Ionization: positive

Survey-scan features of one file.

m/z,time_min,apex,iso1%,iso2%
341.254,13.94,6.8e0,-,-
604.585,13.95,1.2e1,-,-
140.958,13.96,2.0e1,-,-
438.406,13.96,1.8e1,-,-
156.995,13.96,1.5e1,-,-
101.009,13.96,1.0e1,-,-
534.489,13.96,9.3e0,-,-
223.996,13.98,6.1e1,-,-
183.968,13.98,1.9e1,-,-
505.461,13.98,9.1e0,-,-
101.075,13.99,3.0e1,-,-
115.968,14.00,3.4e1,-,-
100.012,14.00,2.5e1,-,-
145.956,14.00,3.3e1,-,-
355.294,14.00,1.9e1,-,-
551.545,14.00,1.1e1,-,-
143.969,14.05,7.5e1,-,-
100.508,14.05,5.8e1,-,-
101.006,14.05,1.7e1,-,-
485.122,14.06,5.4e1,-,-
519.511,14.06,8.1e0,-,-
243.890,14.07,3.4e1,-,-
494.483,14.08,1.9e1,-,-
552.552,14.08,1.8e1,-,-
607.153,14.08,1.6e1,-,-
291.905,14.08,8.1e0,-,-
186.983,14.09,4.7e1,-,-
526.441,14.09,2.4e1,-,-
114.010,14.09,8.1e0,-,-
531.246,14.10,1.0e1,-,-
542.196,14.11,1.9e1,-,-
594.595,14.11,1.6e1,-,-
567.572,14.11,1.1e1,-,-
223.995,14.11,6.0e1,-,-
112.518,14.11,4.1e1,-,-
113.967,14.11,1.8e1,-,-
618.656,14.11,1.2e1,-,-
140.999,14.12,5.4e1,-,-
466.441,14.12,2.7e1,-,-
586.542,14.12,1.1e1,-,-
581.578,14.12,1.0e1,-,-
145.954,14.14,2.9e1,-,-
450.417,14.14,1.9e1,-,-
650.658,14.14,1.6e1,-,-
128.958,14.14,9.1e0,-,-
537.197,14.15,4.0e1,-,-
113.018,14.16,4.4e1,-,-
243.894,14.16,4.1e1,-,-
610.588,14.16,1.6e1,-,-
502.443,14.16,1.3e1,-,-
223.998,14.16,5.9e1,-,-
112.523,14.16,3.5e1,-,-
484.277,14.16,1.5e1,-,-
575.416,14.16,1.4e1,-,-
114.070,14.16,7.1e0,-,-
145.959,14.17,3.1e1,-,-
536.210,14.18,1.8e1,-,-
660.667,14.18,1.3e1,-,-
540.195,14.19,3.5e1,-,-
592.596,14.19,2.2e1,-,-
606.603,14.20,1.9e1,-,-
144.990,14.20,1.9e1,-,-
553.550,14.20,1.4e1,-,-
168.002,14.20,1.0e1,-,-
290.610,14.21,2.7e1,-,-
100.959,14.21,1.0e1,-,-
484.259,14.21,9.6e0,-,-
141.987,14.22,5.7e1,-,-
448.265,14.23,3.1e1,-,-
113.963,14.23,1.5e1,-,-
468.446,14.24,2.6e1,-,-
580.580,14.25,2.9e1,-,-
145.962,14.26,3.0e1,-,-
178.988,14.26,1.5e1,-,-
546.501,14.26,1.3e1,-,-
284.922,14.27,1.8e1,-,-
492.461,14.27,2.8e1,-,-
111.520,14.28,5.8e1,-,-
483.278,14.28,4.7e1,-,-
138.975,14.28,2.6e1,-,-
536.533,14.28,2.1e1,-,-
140.962,14.28,1.7e1,-,-
587.571,14.28,1.1e1,-,-
578.549,14.29,2.0e1,-,-
245.877,14.29,1.3e1,-,-
128.952,14.29,8.8e0,-,-
707.503,14.29,8.1e0,-,-
115.964,14.30,2.7e1,-,-
576.574,14.31,2.4e1,-,-
144.986,14.31,1.9e1,-,-
115.967,14.32,3.0e1,-,-
578.186,14.32,2.6e1,-,-
476.439,14.32,1.3e1,-,-
616.578,14.32,1.3e1,-,-
443.345,14.32,3.4e1,-,-
270.607,14.32,1.0e1,-,-
182.966,14.33,8.5e1,-,-
101.072,14.33,3.4e1,-,-
487.358,14.33,3.0e1,-,-
579.192,14.33,1.8e1,-,-
552.521,14.34,2.1e1,-,-
618.640,14.34,2.0e1,-,-
567.563,14.34,1.7e1,-,-
453.416,14.34,1.1e1,-,-
550.537,14.35,2.5e1,-,-
454.420,14.35,1.7e1,-,-
497.491,14.35,1.4e1,-,-
246.895,14.36,6.1e0,-,-
412.373,14.36,6.1e0,-,-
110.022,14.37,3.6e1,-,-
465.270,14.38,6.2e1,-,-
312.264,14.38,4.5e1,-,-
444.362,14.38,1.5e1,-,-
542.156,14.38,8.1e0,-,-
619.649,14.38,1.0e1,-,-
138.980,14.39,2.4e1,-,-
165.986,14.39,2.1e1,-,-
178.990,14.39,1.6e1,-,-
313.230,14.39,8.1e0,-,-
113.018,14.40,3.5e1,-,-
498.513,14.40,2.6e1,-,-
632.594,14.40,1.8e1,-,-
223.996,14.41,6.9e1,-,-
186.987,14.41,4.3e1,-,-
399.312,14.41,4.2e1,-,-
454.444,14.41,2.1e1,-,-
137.969,14.42,2.4e1,-,-
428.432,14.42,1.0e1,-,-
665.651,14.43,1.3e1,-,-
634.615,14.43,2.4e1,-,-
541.574,14.43,7.3e0,-,-
113.965,14.44,1.3e1,-,-
580.597,14.46,2.5e1,-,-
604.594,14.46,2.5e1,-,-
530.476,14.46,2.3e1,-,-
664.684,14.46,1.8e1,-,-
610.685,14.46,1.3e1,-,-
184.992,14.47,9.4e1,-,-
578.557,14.47,3.0e1,-,-
101.069,14.47,2.5e1,-,-
158.977,14.47,1.9e1,-,-
577.556,14.47,1.2e1,-,-
554.563,14.48,3.2e1,-,-
524.522,14.48,3.1e1,-,-
658.601,14.48,2.1e1,-,-
313.912,14.48,1.8e1,-,-
682.589,14.48,5.5e0,-,-
501.336,14.49,1.2e1,-,-
555.530,14.49,7.2e0,-,-
186.984,14.49,4.5e1,-,-
663.647,14.49,1.2e1,-,-
688.647,14.49,9.8e0,-,-
546.513,14.50,2.9e1,-,-
142.997,14.50,2.4e1,-,-
643.594,14.50,1.0e1,-,-
112.518,14.52,3.7e1,-,-
597.626,14.53,1.1e1,-,-
720.720,14.53,9.1e0,-,-
165.992,14.54,2.3e1,-,-
562.543,14.55,3.5e1,-,-
592.568,14.55,3.3e1,-,-
666.729,14.55,1.2e1,-,-
144.995,14.56,1.6e1,-,-
615.555,14.56,1.4e1,-,-
487.330,14.56,1.4e1,-,-
629.604,14.56,1.1e1,-,-
494.468,14.57,4.3e1,-,-
467.448,14.57,1.5e1,-,-
516.461,14.57,1.5e1,-,-
651.655,14.57,1.2e1,-,-
341.273,14.57,9.1e0,-,-
505.252,14.58,3.2e1,-,-
650.633,14.58,1.3e1,-,-
534.521,14.59,4.5e1,-,-
520.479,14.59,3.6e1,-,-
609.611,14.59,2.1e1,-,-
559.488,14.59,1.1e1,-,-
355.295,14.60,1.9e1,-,-
138.976,14.60,1.8e1,-,-
117.970,14.60,1.2e1,-,-
141.988,14.60,5.8e1,-,-
492.468,14.60,3.9e1,-,-
112.522,14.60,3.6e1,-,-
140.999,14.61,6.3e1,-,-
137.960,14.61,1.4e1,-,-
508.485,14.62,5.1e1,-,-
575.407,14.63,6.4e0,-,-
609.630,14.64,1.8e1,-,-
595.614,14.64,1.6e1,-,-
552.549,14.65,4.0e1,-,-
618.591,14.65,3.6e1,-,-
185.986,14.65,1.1e1,-,-
498.501,14.66,3.4e1,-,-
311.262,14.66,1.9e1,-,-
649.654,14.66,1.8e1,-,-
166.011,14.66,1.8e1,-,-
556.592,14.66,1.4e1,-,-
637.315,14.67,8.3e1,-,-
468.445,14.67,4.0e1,-,-
241.891,14.67,2.4e1,-,-
464.436,14.67,1.8e1,-,-
110.017,14.67,1.7e1,-,-
532.486,14.68,3.9e1,-,-
413.277,14.68,1.8e1,-,-
524.517,14.69,4.8e1,-,-
662.653,14.69,2.5e1,-,-
623.621,14.69,1.7e1,-,-
566.565,14.70,4.6e1,-,-
620.616,14.70,4.1e1,-,-
100.012,14.70,2.3e1,-,-
141.989,14.71,5.3e1,-,-
511.515,14.71,2.5e1,-,-
589.537,14.71,1.7e1,-,-
113.969,14.71,1.1e1,-,-
613.574,14.71,9.1e0,-,-
114.011,14.71,8.1e0,-,-
592.576,14.71,4.1e1,-,-
611.674,14.71,1.0e1,-,-
142.996,14.72,2.3e1,-,-
621.610,14.72,1.9e1,-,-
633.611,14.73,1.9e1,-,-
245.896,14.74,2.9e1,-,-
100.958,14.74,8.8e0,-,-
549.527,14.75,2.9e1,-,-
586.533,14.76,2.9e1,-,-
158.975,14.76,2.2e1,-,-
143.965,14.76,8.4e1,-,-
536.521,14.76,6.4e1,-,-
650.653,14.76,3.2e1,-,-
284.921,14.76,3.1e1,-,-
101.509,14.76,1.8e1,-,-
566.570,14.77,5.6e1,-,-
519.473,14.77,2.8e1,-,-
617.568,14.77,1.7e1,-,-
117.959,14.77,1.4e1,-,-
683.639,14.77,1.0e1,-,-
466.448,14.78,3.7e1,-,-
628.583,14.78,1.9e1,-,-
114.074,14.78,1.2e1,-,-
608.599,14.79,4.3e1,-,-
593.600,14.79,3.4e1,-,-
522.505,14.80,6.0e1,-,-
588.548,14.80,3.5e1,-,-
563.539,14.80,2.6e1,-,-
455.452,14.80,1.2e1,-,-
508.490,14.81,6.0e1,-,-
112.516,14.81,3.9e1,-,-
485.509,14.82,1.4e1,-,-
698.653,14.82,1.4e1,-,-
430.432,14.82,1.3e1,-,-
552.546,14.83,6.0e1,-,-
580.591,14.83,5.2e1,-,-
582.587,14.83,3.7e1,-,-
494.481,14.84,6.2e1,-,-
591.569,14.84,3.1e1,-,-
547.486,14.84,1.6e1,-,-
146.980,14.84,1.5e1,-,-
501.380,14.84,1.2e1,-,-
592.584,14.85,6.1e1,-,-
606.590,14.85,5.0e1,-,-
101.072,14.85,3.9e1,-,-
142.994,14.85,3.7e1,-,-
684.640,14.85,2.0e1,-,-
508.503,14.86,7.6e1,-,-
243.894,14.86,6.4e1,-,-
541.525,14.86,2.1e1,-,-
587.547,14.86,2.0e1,-,-
115.959,14.86,2.0e1,-,-
615.573,14.87,1.7e1,-,-
550.535,14.87,5.8e1,-,-
588.557,14.87,4.9e1,-,-
518.484,14.87,4.3e1,-,-
124.967,14.87,8.1e0,-,-
510.514,14.88,6.8e1,-,-
622.642,14.88,4.6e1,-,-
572.527,14.88,4.1e1,-,-
558.516,14.88,3.5e1,-,-
634.603,14.88,3.5e1,-,-
100.009,14.88,2.3e1,-,-
125.974,14.88,1.5e1,-,-
470.482,14.89,3.6e1,-,-
523.518,14.89,3.6e1,-,-
507.473,14.89,3.5e1,-,-
662.673,14.89,2.9e1,-,-
113.517,14.89,8.1e0,-,-
494.478,14.90,7.4e1,-,-
524.522,14.90,7.2e1,-,-
478.458,14.90,2.9e1,-,-
528.443,14.90,1.3e1,-,-
608.622,14.91,5.0e1,-,-
525.539,14.91,3.0e1,-,-
154.976,14.91,1.5e1,-,-
452.418,14.92,2.9e1,-,-
553.593,14.92,2.3e1,-,-
101.011,14.92,2.2e1,-,-
506.471,14.93,7.4e1,-,-
618.592,14.93,5.2e1,-,-
101.076,14.93,3.6e1,-,-
716.693,14.93,1.3e1,-,-
544.498,14.93,3.9e1,-,-
563.545,14.93,3.7e1,-,-
137.967,14.93,2.7e1,-,-
587.519,14.93,1.7e1,-,-
223.998,14.94,9.3e1,-,-
140.996,14.94,8.3e1,-,-
509.499,14.94,3.3e1,-,-
689.670,14.94,1.4e1,-,-
476.405,14.94,1.3e1,-,-
560.529,14.95,6.3e1,-,-
468.465,14.95,4.5e1,-,-
609.619,14.95,3.2e1,-,-
117.968,14.95,1.6e1,-,-
510.499,14.96,7.6e1,-,-
580.577,14.96,6.6e1,-,-
604.584,14.96,5.9e1,-,-
450.418,14.96,1.9e1,-,-
141.981,14.97,9.6e1,-,-
520.492,14.97,8.3e1,-,-
620.626,14.97,6.1e1,-,-
156.991,14.97,2.0e1,-,-
606.601,14.98,6.4e1,-,-
522.513,14.98,9.7e1,-,-
165.993,14.98,3.9e1,-,-
156.997,14.98,2.3e1,-,-
465.419,14.98,1.3e1,-,-
594.593,14.99,6.1e1,-,-
504.468,14.99,3.7e1,-,-
452.432,14.99,2.4e1,-,-
623.644,14.99,2.4e1,-,-
576.559,15.00,6.5e1,-,-
574.539,15.00,5.9e1,-,-
596.608,15.00,4.6e1,-,-
549.524,15.00,4.2e1,-,-
207.024,15.00,1.6e1,-,-
644.609,15.01,5.2e1,-,-
572.522,15.02,4.4e1,-,-
614.582,15.02,3.1e1,-,-
496.489,15.03,9.2e1,-,-
610.624,15.04,5.8e1,-,-
676.672,15.04,3.2e1,-,-
679.691,15.04,2.1e1,-,-
355.287,15.04,1.3e1,-,-
223.994,15.04,8.2e1,-,-
532.489,15.04,6.1e1,-,-
674.663,15.04,3.5e1,-,-
670.631,15.04,2.6e1,-,-
691.717,15.04,1.4e1,-,-
426.400,15.04,1.0e1,-,-
494.474,15.05,7.7e1,-,-
588.559,15.05,5.3e1,-,-
146.987,15.05,3.0e1,-,-
481.474,15.05,2.3e1,-,-
186.986,15.06,7.7e1,-,-
468.456,15.06,4.1e1,-,-
158.978,15.06,2.2e1,-,-
604.590,15.07,6.4e1,-,-
648.641,15.07,5.8e1,-,-
664.671,15.07,3.5e1,-,-
645.610,15.07,2.9e1,-,-
639.663,15.07,2.8e1,-,-
101.968,15.07,1.8e1,-,-
523.509,15.08,6.1e1,-,-
498.501,15.08,5.6e1,-,-
658.632,15.08,5.4e1,-,-
616.580,15.08,5.3e1,-,-
563.558,15.08,5.3e1,-,-
572.521,15.08,3.9e1,-,-
138.979,15.08,3.8e1,-,-
586.522,15.08,3.4e1,-,-
661.667,15.08,2.7e1,-,-
655.668,15.08,1.8e1,-,-
603.431,15.08,1.8e1,-,-
492.466,15.09,4.3e1,-,-
101.014,15.09,3.4e1,-,-
513.523,15.09,3.0e1,-,-
537.533,15.09,4.6e1,-,-
710.646,15.09,1.8e1,-,-
633.621,15.10,4.1e1,-,-
584.490,15.10,1.7e1,-,-
576.546,15.11,8.2e1,-,-
115.970,15.11,7.3e1,-,-
632.610,15.11,5.8e1,-,-
646.645,15.11,5.1e1,-,-
686.681,15.11,3.6e1,-,-
100.967,15.11,2.3e1,-,-
144.988,15.12,7.7e1,-,-
165.998,15.12,5.9e1,-,-
638.658,15.12,5.0e1,-,-
117.965,15.12,3.8e1,-,-
682.608,15.12,1.9e1,-,-
552.543,15.14,8.6e1,-,-
546.509,15.14,7.1e1,54,-
630.600,15.14,5.5e1,-,-
678.690,15.14,4.2e1,-,-
570.577,15.14,3.7e1,-,-
454.432,15.14,2.5e1,-,-
520.490,15.15,9.1e1,-,-
560.523,15.15,8.1e1,42,-
662.657,15.15,6.4e1,-,-
142.992,15.15,4.2e1,-,-
